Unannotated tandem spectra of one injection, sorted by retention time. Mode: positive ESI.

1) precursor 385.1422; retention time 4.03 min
over 50%: 180.102 | 15 to 50%: 303.170 | up to 15%: 124.076

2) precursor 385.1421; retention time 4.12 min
over 50%: 180.102 | 15 to 50%: 303.170 | up to 15%: 124.076

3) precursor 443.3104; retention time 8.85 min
over 50%: 104.993; 443.311 | up to 15%: 383.289

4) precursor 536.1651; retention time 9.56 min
over 50%: 299.062 | 15 to 50%: 149.045; 167.055; 281.050 | up to 15%: 91.058; 221.084; 239.094; 264.269; 283.031; 344.976; 359.028; 415.035; 503.108

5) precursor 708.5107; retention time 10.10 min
over 50%: 439.204; 495.266; 607.391 | 15 to 50%: 383.140; 551.328; 663.453 | up to 15%: 327.077; 663.348

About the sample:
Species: Mus musculus
MS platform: Q Exactive
Health: healthy
Time: day 96
Extract: methanol-water (4:1)
Method: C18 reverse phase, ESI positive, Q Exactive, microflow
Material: feces
Treatment: iron-supplemented diet (0.6% Fe)
Diet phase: returned to normal diet
Data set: 09182020 Mouse diet study microflow
Repository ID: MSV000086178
